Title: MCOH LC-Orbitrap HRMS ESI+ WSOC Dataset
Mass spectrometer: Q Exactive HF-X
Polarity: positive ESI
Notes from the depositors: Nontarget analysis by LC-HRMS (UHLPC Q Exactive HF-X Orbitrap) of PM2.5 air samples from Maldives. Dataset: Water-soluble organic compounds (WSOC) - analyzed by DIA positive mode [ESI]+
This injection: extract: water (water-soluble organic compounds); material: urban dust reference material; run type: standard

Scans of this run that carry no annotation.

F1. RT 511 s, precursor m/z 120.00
50.0155:19
51.0233:19
53.0025:11
53.0389:25
55.0182:12
55.0545:48
58.0654:10
60.0446:29
65.0387:32
67.0418:17
67.0544:46
69.0700:16
77.0409:8
79.0590:39
80.0543:16
81.0773:25
82.0726:24
83.0679:12
91.0594:54
92.0547:9
93.0741:11
95.0535:25
95.0899:11
96.0487:32
96.0725:11
97.0793:18
100.0791:10
103.0566:10
105.0460:16
105.0711:23
109.0522:13
109.0761:11
110.0601:100
110.0839:12
112.0393:14
115.0543:9

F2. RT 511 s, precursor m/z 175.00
51.0233:53
53.0389:45
55.0545:26
63.0231:27
65.0387:70
67.0543:39
77.0409:46
79.0590:58
80.0543:29
81.0772:36
84.0874:34
89.0446:41
91.0594:100
93.0741:90
95.0534:51
95.0898:56
105.0459:30
105.0711:45
107.0504:33
107.0868:38
109.1012:24
110.0600:25
111.0804:27
115.0542:42
117.0573:24
117.0699:33
119.0856:35
122.0600:24
123.0804:33
130.0651:32
132.0807:42
134.0964:48
135.0804:60
136.0757:27
144.0808:51
162.0913:52

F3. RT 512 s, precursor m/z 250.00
51.0233:14
53.0389:29
55.0182:10
55.0545:14
59.0606:100
63.0231:11
65.0387:38
67.0543:16
77.0409:32
79.0590:29
80.0543:16
81.0772:12
89.0446:23
91.0594:57
93.0741:24
94.0694:10
95.0534:31
95.0898:17
103.0566:15
105.0460:21
105.0711:13
106.0664:11
107.0868:12
115.0542:44
117.0573:13
117.0699:11
119.0856:13
123.0805:11
128.0620:17
130.0651:14
135.0804:27
144.0809:15
151.0865:11
153.0910:11
163.0753:20
216.1019:18

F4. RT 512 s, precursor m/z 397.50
53.0389:5
55.0182:4
55.0546:6
59.0606:100
65.0388:5
67.0544:6
68.0496:3
70.0652:5
77.0410:5
79.0591:10
80.0544:5
81.0773:5
82.0726:3
83.0567:4
84.0875:4
86.0417:6
87.0500:4
89.0658:12
91.0595:15
93.0742:4
94.0694:4
95.0535:5
103.0414:13
103.0566:5
105.0712:7
106.0664:4
110.0601:4
115.0543:8
117.0574:3
120.0809:3
128.0621:5
130.0652:5
132.0445:3
133.0859:12
144.0810:4
177.1121:4

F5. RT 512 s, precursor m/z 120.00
50.0155:18
51.0233:17
53.0025:10
53.0389:26
55.0182:12
55.0545:46
58.0654:11
60.0446:27
65.0387:35
67.0417:16
67.0543:47
69.0700:17
77.0409:11
79.0590:38
80.0543:17
81.0772:24
82.0725:22
83.0679:11
91.0594:58
92.0547:9
93.0741:11
94.0694:9
95.0534:28
95.0898:12
96.0487:31
96.0725:11
97.0793:19
103.0566:10
105.0459:20
105.0711:23
109.0522:11
109.0761:11
110.0600:100
110.0838:11
112.0393:15
115.0543:9

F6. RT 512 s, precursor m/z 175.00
51.0233:51
53.0389:46
63.0231:25
65.0387:73
67.0543:39
77.0409:50
79.0590:60
80.0543:28
81.0772:37
84.0874:31
89.0446:40
91.0594:100
93.0741:93
95.0535:59
95.0898:57
105.0460:33
105.0711:43
107.0504:39
107.0868:38
109.1012:25
110.0601:25
111.0804:34
115.0543:40
117.0699:34
119.0856:36
121.0648:24
122.0601:27
123.0804:29
130.0652:31
131.0604:32
132.0807:41
134.0964:47
135.0804:59
136.0758:27
144.0808:49
162.0913:55

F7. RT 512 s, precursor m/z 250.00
51.0233:13
53.0389:27
55.0182:11
55.0546:13
59.0606:100
65.0387:38
67.0544:16
77.0409:30
79.0590:30
80.0543:13
81.0773:13
89.0446:22
89.0658:10
91.0594:57
93.0741:25
94.0694:11
95.0535:31
95.0898:19
103.0566:15
105.0460:18
105.0711:12
106.0664:10
107.0868:12
109.1012:10
115.0543:43
117.0574:12
119.0856:14
128.0621:18
130.0652:15
135.0804:29
144.0809:13
151.0866:14
153.0910:12
163.0753:21
191.1179:10
216.1020:23

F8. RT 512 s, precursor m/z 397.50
53.0389:5
55.0182:5
55.0546:6
59.0606:100
65.0388:5
67.0544:7
68.0496:3
70.0652:5
77.0410:5
79.0591:11
80.0544:5
81.0773:5
82.0726:3
83.0567:4
84.0875:5
85.0464:3
86.0418:6
87.0501:4
89.0658:9
91.0595:15
93.0742:4
94.0695:4
95.0535:6
103.0414:10
103.0566:5
105.0712:7
106.0664:3
110.0601:4
115.0543:8
120.0809:3
128.0621:4
130.0652:5
132.0445:3
133.0859:9
144.0810:4
177.1122:3

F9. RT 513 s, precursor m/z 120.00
50.0155:24
51.0233:22
53.0025:13
53.0389:27
55.0182:14
55.0545:55
58.0654:11
60.0446:29
65.0387:35
67.0418:16
67.0544:51
69.0700:18
77.0409:10
79.0590:46
80.0543:16
81.0772:31
82.0726:24
83.0679:11
91.0594:67
92.0547:10
93.0741:11
94.0694:9
95.0534:29
95.0899:13
96.0487:33
96.0725:14
97.0794:20
103.0566:12
105.0460:19
105.0711:26
109.0523:11
109.0760:11
110.0601:100
110.0839:12
112.0393:14
115.0543:10

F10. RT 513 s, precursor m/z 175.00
51.0233:48
53.0389:42
63.0231:27
65.0387:68
67.0543:35
77.0409:49
79.0590:60
80.0543:26
81.0772:39
84.0875:32
89.0446:38
91.0594:100
93.0741:96
95.0534:53
95.0898:56
105.0459:30
105.0711:40
107.0503:38
107.0867:37
110.0600:27
111.0804:42
115.0542:40
117.0698:35
119.0855:35
122.0601:26
123.0805:33
130.0651:32
131.0604:41
132.0807:40
134.0964:52
135.0804:61
136.0757:30
144.0808:52
146.0601:25
148.0868:26
162.0913:56

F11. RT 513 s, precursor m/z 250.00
51.0233:14
53.0389:28
55.0182:10
55.0545:14
59.0606:100
63.0231:11
65.0387:37
67.0543:15
77.0409:30
79.0590:27
80.0543:15
81.0772:13
84.0875:10
89.0446:22
89.0658:11
91.0594:58
93.0741:23
94.0694:10
95.0535:30
95.0898:16
103.0566:15
105.0459:18
105.0711:12
107.0867:13
115.0542:44
117.0574:11
119.0856:12
123.0804:11
128.0620:19
130.0651:14
135.0804:26
144.0809:14
151.0866:13
153.0910:12
163.0753:20
216.1019:22

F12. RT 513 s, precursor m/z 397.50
53.0389:5
55.0182:5
55.0546:6
59.0606:100
65.0387:4
67.0544:6
68.0496:3
70.0652:5
77.0409:5
79.0590:10
80.0543:5
81.0773:5
83.0567:4
84.0875:5
86.0417:6
87.0500:3
89.0658:8
91.0594:16
93.0742:4
94.0694:4
95.0535:6
96.0488:3
103.0413:7
103.0566:5
105.0711:7
106.0664:4
110.0601:4
115.0543:9
118.0651:3
120.0808:3
128.0621:5
130.0652:5
132.0444:4
133.0858:7
144.0810:4
323.1600:3

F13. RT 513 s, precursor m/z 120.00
50.0155:23
51.0233:23
53.0025:12
53.0389:31
55.0182:16
55.0545:57
58.0654:14
60.0446:29
65.0387:39
67.0418:18
67.0543:57
69.0700:19
77.0409:11
79.0590:51
80.0543:18
81.0772:33
82.0725:24
83.0679:13
91.0594:68
93.0741:12
94.0694:11
95.0534:34
95.0898:13
96.0487:38
96.0725:13
96.0851:10
97.0793:21
103.0566:12
105.0459:22
105.0711:29
109.0522:11
109.0760:14
110.0600:100
110.0838:14
112.0393:15
115.0543:12

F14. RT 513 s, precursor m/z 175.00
51.0233:50
53.0389:48
55.0545:24
63.0231:27
65.0387:74
67.0543:38
77.0409:49
79.0590:63
80.0543:25
81.0772:41
84.0874:31
89.0446:39
91.0594:100
93.0741:88
95.0534:58
95.0898:55
105.0460:32
105.0711:38
107.0503:33
107.0867:35
111.0804:45
115.0542:46
117.0698:30
119.0856:36
122.0600:28
123.0804:29
130.0651:33
131.0603:45
132.0807:39
134.0964:47
135.0804:59
136.0757:29
144.0808:49
146.0601:27
150.0914:26
162.0912:53

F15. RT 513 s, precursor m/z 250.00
51.0233:15
53.0389:30
55.0545:14
59.0606:100
65.0387:40
67.0543:15
77.0409:34
79.0590:30
80.0543:17
81.0772:13
89.0446:26
89.0658:13
91.0594:63
93.0741:26
94.0694:12
95.0535:36
95.0898:18
103.0566:17
105.0459:22
105.0711:14
106.0663:12
107.0868:13
109.1012:12
115.0542:49
117.0574:12
117.0699:12
119.0855:15
128.0621:20
130.0651:16
135.0804:28
137.0961:12
144.0809:16
151.0866:16
153.0910:13
163.0753:21
216.1019:27

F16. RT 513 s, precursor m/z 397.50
53.0389:6
55.0182:5
55.0545:7
59.0606:100
65.0387:5
67.0544:7
68.0496:3
70.0652:6
77.0409:5
79.0590:11
80.0543:6
81.0773:6
82.0726:3
83.0567:5
84.0875:5
86.0417:6
89.0658:7
91.0594:17
93.0741:5
94.0694:5
95.0535:6
103.0413:5
103.0566:6
105.0460:3
105.0711:8
106.0664:4
110.0601:4
115.0543:10
117.0574:3
118.0651:3
128.0620:5
130.0652:6
132.0444:3
133.0858:6
144.0809:4
323.1598:4

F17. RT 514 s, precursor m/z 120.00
50.0155:32
51.0233:30
53.0025:14
53.0389:34
55.0182:19
55.0545:65
58.0654:16
60.0446:39
65.0387:43
67.0418:20
67.0543:60
69.0700:24
71.0492:12
77.0409:13
79.0590:55
80.0543:19
81.0772:37
82.0726:27
83.0678:14
91.0594:76
92.0547:14
93.0741:14
95.0535:37
95.0898:16
96.0487:47
96.0725:14
97.0794:22
103.0566:16
105.0460:23
105.0711:33
109.0522:12
109.0761:16
110.0600:100
110.0838:13
112.0393:15
115.0542:13

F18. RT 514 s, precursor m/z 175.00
51.0233:52
53.0389:43
63.0231:27
65.0387:78
67.0543:40
77.0409:46
79.0590:60
80.0543:28
81.0772:42
84.0874:31
89.0446:38
91.0594:100
93.0741:90
95.0534:56
95.0898:58
105.0459:33
105.0711:40
107.0503:36
107.0867:37
110.0600:25
111.0804:59
115.0542:47
117.0698:32
119.0855:34
122.0600:27
123.0804:31
130.0651:32
131.0603:54
132.0807:38
134.0964:50
135.0804:56
136.0756:33
144.0808:51
146.0600:30
151.0866:27
162.0913:57

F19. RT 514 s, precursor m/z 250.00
51.0233:14
53.0389:29
55.0181:11
55.0545:14
59.0606:100
63.0231:10
65.0387:40
67.0543:16
77.0409:32
79.0590:28
80.0543:16
81.0772:12
89.0446:24
89.0657:15
91.0594:59
93.0741:24
94.0694:11
95.0534:31
95.0898:16
103.0565:14
105.0459:18
105.0711:14
107.0867:14
109.1012:11
115.0542:43
117.0573:13
119.0856:14
123.0804:11
128.0620:19
130.0651:15
135.0804:27
144.0809:14
151.0866:13
153.0910:10
163.0752:19
216.1019:24

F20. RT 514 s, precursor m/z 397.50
53.0389:5
55.0181:4
55.0545:6
59.0606:100
65.0387:5
67.0543:6
68.0496:3
70.0652:5
77.0409:5
79.0590:11
80.0543:5
81.0772:5
82.0726:3
83.0567:4
84.0874:5
85.0464:3
86.0417:6
89.0658:5
91.0594:15
93.0741:4
94.0694:4
95.0535:6
96.0487:3
103.0413:3
103.0566:5
105.0460:3
105.0711:7
106.0663:4
110.0600:3
115.0543:8
117.0574:3
128.0620:5
130.0652:5
132.0444:3
133.0857:4
144.0809:4

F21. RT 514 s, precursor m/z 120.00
50.0155:23
51.0233:21
53.0025:14
53.0389:34
55.0181:17
55.0545:60
58.0654:15
60.0446:38
65.0387:41
67.0418:15
67.0543:54
69.0700:22
71.0492:12
77.0409:11
79.0590:53
80.0543:20
81.0772:38
82.0725:26
83.0679:12
91.0594:69
93.0741:16
95.0534:34
95.0898:14
96.0487:45
96.0725:15
97.0793:23
100.0791:11
103.0566:16
105.0460:23
105.0711:31
109.0522:12
109.0760:16
110.0600:100
110.0838:14
112.0392:17
115.0543:12

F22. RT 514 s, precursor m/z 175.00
51.0233:53
53.0389:45
63.0231:30
65.0387:75
67.0543:39
77.0409:50
79.0590:55
80.0543:29
81.0772:44
84.0874:34
89.0446:38
91.0594:100
93.0741:86
95.0534:55
95.0898:49
105.0459:33
105.0711:37
107.0503:29
107.0867:34
111.0804:69
115.0542:46
117.0698:27
119.0855:34
122.0601:28
123.0804:30
130.0651:29
131.0604:59
132.0807:41
134.0964:50
135.0804:49
136.0757:32
144.0808:48
146.0600:35
150.0914:26
161.0709:27
162.0912:55

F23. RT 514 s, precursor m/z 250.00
51.0233:13
53.0389:29
55.0182:12
55.0545:15
59.0606:100
65.0387:41
67.0543:18
77.0409:33
79.0590:32
80.0543:17
81.0772:14
89.0446:25
89.0658:16
91.0594:66
93.0741:25
94.0694:12
95.0535:34
95.0898:18
103.0566:16
105.0459:22
105.0711:14
106.0663:11
107.0867:13
115.0542:50
117.0574:13
117.0698:11
119.0856:12
123.0805:13
128.0620:22
130.0651:17
135.0804:28
144.0809:18
151.0866:15
153.0910:12
163.0753:18
216.1019:26

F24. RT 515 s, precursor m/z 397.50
53.0389:5
55.0182:5
55.0546:7
59.0606:100
65.0388:5
67.0544:7
68.0496:4
70.0652:6
77.0409:5
79.0591:12
80.0543:5
81.0773:6
82.0726:3
83.0567:5
84.0875:5
86.0417:6
89.0658:5
91.0594:18
93.0742:5
94.0695:5
95.0535:7
96.0488:4
103.0566:6
105.0460:3
105.0712:8
106.0664:4
110.0601:4
115.0543:10
117.0699:3
120.0809:3
128.0621:6
129.0699:3
130.0652:6
132.0445:4
133.0856:4
144.0810:4

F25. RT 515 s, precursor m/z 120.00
50.0155:27
51.0233:28
53.0025:16
53.0389:33
55.0182:19
55.0545:71
56.0498:13
58.0654:14
60.0446:42
65.0387:46
67.0418:17
67.0543:63
69.0700:27
71.0492:14
79.0590:61
80.0543:23
81.0772:43
82.0725:27
83.0679:13
91.0594:77
93.0741:18
95.0534:35
95.0898:15
96.0487:46
96.0725:16
96.0852:14
97.0793:24
100.0791:14
103.0566:15
105.0460:24
105.0711:37
109.0761:15
110.0600:100
110.0838:15
112.0393:18
115.0542:14

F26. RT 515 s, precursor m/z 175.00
51.0233:61
53.0389:55
55.0545:31
63.0231:33
65.0387:88
67.0544:43
77.0409:52
79.0590:61
80.0543:32
81.0772:50
84.0875:32
89.0446:46
91.0594:100
93.0741:92
95.0535:60
95.0898:56
105.0460:37
105.0711:38
107.0867:36
111.0804:85
115.0542:47
117.0699:32
119.0856:32
122.0600:29
123.0805:30
130.0651:33
131.0604:69
132.0807:41
134.0964:61
135.0804:48
136.0757:35
144.0809:56
146.0601:42
150.0914:32
161.0709:29
162.0913:59

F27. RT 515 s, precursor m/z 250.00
51.0233:14
53.0389:28
55.0545:14
59.0606:100
65.0387:39
67.0543:15
77.0409:30
79.0590:29
80.0543:18
81.0772:15
84.0875:11
89.0446:25
89.0658:16
91.0594:60
93.0741:24
94.0694:11
95.0534:34
95.0898:16
103.0566:16
105.0460:20
105.0711:13
106.0664:12
107.0868:13
115.0542:44
117.0574:13
119.0856:13
123.0804:13
128.0620:22
130.0652:16
135.0804:24
137.0961:12
144.0809:17
151.0866:14
153.0910:12
163.0753:18
216.1019:24

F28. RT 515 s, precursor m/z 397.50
53.0389:6
55.0182:5
55.0545:7
56.0498:3
59.0606:100
65.0387:5
67.0544:7
68.0496:4
69.0336:3
70.0652:5
77.0409:4
79.0590:12
80.0544:5
81.0773:6
82.0726:3
83.0567:4
84.0875:5
86.0417:7
89.0658:4
91.0594:17
93.0742:5
94.0695:4
95.0535:7
96.0488:4
103.0566:5
105.0460:3
105.0711:8
106.0664:4
110.0601:3
115.0543:9
117.0575:3
118.0651:3
128.0621:5
129.0699:3
130.0652:5
144.0809:4

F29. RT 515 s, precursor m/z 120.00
50.0155:28
51.0233:30
53.0026:16
53.0389:34
55.0182:20
55.0545:72
58.0654:18
60.0446:44
65.0387:51
67.0418:20
67.0544:60
69.0700:29
71.0492:14
79.0590:68
80.0543:22
81.0773:48
82.0726:31
91.0594:82
92.0547:12
93.0741:19
95.0535:37
95.0898:17
96.0487:57
96.0726:15
96.0851:16
97.0794:25
100.0791:13
103.0566:16
105.0460:26
105.0711:38
109.0761:17
110.0601:100
110.0838:14
111.0917:13
112.0393:18
115.0542:12

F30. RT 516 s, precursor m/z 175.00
51.0233:62
53.0389:52
55.0545:28
63.0231:30
65.0387:84
67.0543:40
77.0409:53
79.0590:61
80.0543:33
81.0772:50
84.0874:37
89.0446:43
91.0594:100
93.0741:87
95.0534:63
95.0898:56
105.0459:34
105.0711:38
107.0867:35
110.0600:31
111.0804:94
115.0542:50
119.0855:32
122.0600:29
123.0804:28
130.0651:35
131.0604:69
132.0807:46
134.0963:68
135.0804:44
136.0757:38
144.0808:54
146.0600:46
150.0913:33
161.0709:29
162.0913:64

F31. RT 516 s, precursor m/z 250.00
51.0233:16
53.0389:33
55.0182:14
55.0545:17
59.0606:100
65.0387:44
67.0544:18
77.0409:37
79.0590:35
80.0543:19
81.0772:15
89.0446:26
89.0658:18
91.0594:67
93.0741:23
94.0694:14
95.0535:39
95.0898:17
103.0566:18
105.0460:24
105.0711:16
106.0664:14
107.0867:15
115.0542:52
117.0574:15
119.0855:14
120.0808:12
124.0757:13
128.0620:24
130.0651:18
135.0804:24
144.0809:18
151.0865:13
162.0914:12
163.0753:17
216.1019:23

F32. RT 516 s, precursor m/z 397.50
53.0389:5
55.0182:4
55.0545:7
59.0606:100
65.0387:5
67.0544:7
68.0496:4
69.0336:3
70.0652:6
77.0409:4
79.0590:12
80.0543:5
81.0773:6
83.0567:5
84.0875:5
86.0417:8
89.0658:3
91.0594:17
93.0742:5
94.0695:4
95.0535:7
96.0488:4
103.0566:5
105.0460:4
105.0712:8
106.0664:4
110.0601:3
115.0543:10
117.0575:3
117.0699:3
118.0651:3
128.0621:5
129.0700:3
130.0652:5
132.0444:3
144.0810:4

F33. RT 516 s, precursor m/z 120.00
50.0155:31
51.0233:30
53.0025:16
53.0389:35
55.0182:19
55.0545:67
58.0654:18
60.0446:44
65.0387:48
67.0418:19
67.0543:60
69.0448:13
69.0700:31
71.0492:13
79.0590:68
80.0543:25
81.0772:46
82.0725:30
91.0594:82
92.0547:14
93.0741:18
95.0534:40
95.0898:18
96.0487:61
96.0725:17
96.0851:18
97.0793:26
100.0791:14
103.0566:19
105.0459:25
105.0711:36
109.0760:18
110.0600:100
110.0838:15
112.0392:18
114.0913:16

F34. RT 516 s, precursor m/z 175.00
51.0233:61
53.0389:55
55.0545:31
63.0231:34
65.0387:85
67.0543:42
77.0409:52
79.0590:61
80.0543:34
81.0772:52
84.0874:35
89.0446:46
91.0594:100
93.0741:74
95.0534:60
95.0898:50
105.0459:37
105.0711:42
106.0663:27
107.0867:34
110.0600:30
111.0804:100
115.0542:52
119.0855:27
124.0757:29
130.0651:33
131.0604:70
132.0807:40
134.0964:60
135.0804:34
136.0757:37
144.0808:53
146.0600:48
150.0914:30
161.0709:28
162.0913:58

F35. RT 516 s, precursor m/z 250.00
51.0233:16
53.0389:32
55.0181:14
55.0545:18
59.0606:100
65.0387:46
67.0543:20
77.0409:36
79.0590:34
80.0543:22
81.0772:15
84.0874:15
89.0446:28
89.0657:16
91.0594:69
93.0741:23
94.0694:15
95.0534:39
95.0898:17
103.0565:20
105.0459:26
105.0711:18
106.0663:15
107.0867:16
115.0542:53
117.0573:15
119.0856:16
120.0808:13
123.0804:13
124.0757:13
128.0620:25
130.0651:21
135.0804:21
144.0808:20
151.0865:13
216.1019:21

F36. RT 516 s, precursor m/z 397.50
53.0389:5
55.0182:5
55.0546:6
59.0606:100
65.0388:5
67.0544:7
68.0496:3
69.0336:3
70.0652:5
77.0410:4
79.0591:11
80.0544:5
81.0773:5
82.0726:3
83.0567:4
84.0875:4
86.0418:8
89.0658:3
91.0595:16
93.0742:4
94.0695:4
95.0535:6
96.0488:3
103.0566:5
105.0712:7
106.0664:4
110.0601:3
115.0543:8
117.0575:3
117.0699:3
118.0652:3
128.0621:5
129.0701:3
130.0652:5
132.0445:3
144.0810:4

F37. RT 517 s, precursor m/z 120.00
50.0155:24
51.0233:29
53.0025:16
53.0389:39
55.0182:18
55.0545:65
58.0654:16
60.0446:45
65.0387:50
67.0418:18
67.0544:56
69.0700:34
71.0492:15
79.0590:66
80.0543:28
81.0773:47
82.0726:28
91.0594:76
93.0741:19
94.0694:13
95.0535:35
95.0647:13
95.0899:16
96.0487:56
96.0725:18
96.0851:17
97.0794:24
103.0566:19
105.0460:24
105.0711:38
109.0761:18
110.0601:100
110.0838:16
111.0917:16
112.0393:18
114.0914:17

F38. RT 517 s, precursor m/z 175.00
51.0233:52
53.0389:48
63.0231:26
65.0387:74
67.0544:36
77.0409:45
79.0590:53
80.0543:33
81.0772:48
84.0875:35
89.0446:41
91.0594:89
93.0741:61
95.0535:57
95.0898:43
105.0460:32
105.0711:33
107.0868:30
109.0648:25
110.0600:27
111.0805:100
115.0543:47
117.0573:26
123.0805:27
124.0758:27
130.0652:31
131.0604:64
132.0808:39
134.0964:61
135.0804:26
136.0757:35
144.0808:53
146.0601:49
150.0914:31
161.0710:29
162.0913:55

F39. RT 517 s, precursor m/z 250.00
51.0233:16
53.0389:35
55.0182:14
55.0546:17
59.0606:100
65.0387:44
67.0544:17
77.0409:34
79.0590:32
80.0543:19
81.0773:15
84.0875:12
89.0447:25
89.0658:14
91.0594:66
93.0742:18
94.0694:14
95.0535:36
95.0898:14
103.0566:19
105.0460:24
105.0711:16
106.0664:14
107.0868:16
115.0543:48
117.0574:15
119.0856:12
120.0809:12
124.0758:13
128.0621:22
130.0652:18
135.0805:18
144.0809:17
163.0753:13
206.1176:12
216.1020:16

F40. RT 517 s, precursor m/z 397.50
53.0390:5
55.0182:4
55.0546:6
59.0607:100
65.0388:4
67.0544:7
69.0336:3
70.0652:5
77.0410:4
79.0591:10
80.0544:4
81.0773:5
82.0726:3
83.0567:4
84.0875:4
85.0464:3
86.0418:7
89.0658:3
91.0595:15
93.0742:4
94.0695:4
95.0535:6
96.0488:3
99.0475:4
103.0566:5
105.0712:7
106.0664:3
110.0602:3
115.0543:8
117.0575:3
118.0652:3
120.0809:3
128.0621:5
129.0700:3
130.0652:5
144.0810:3
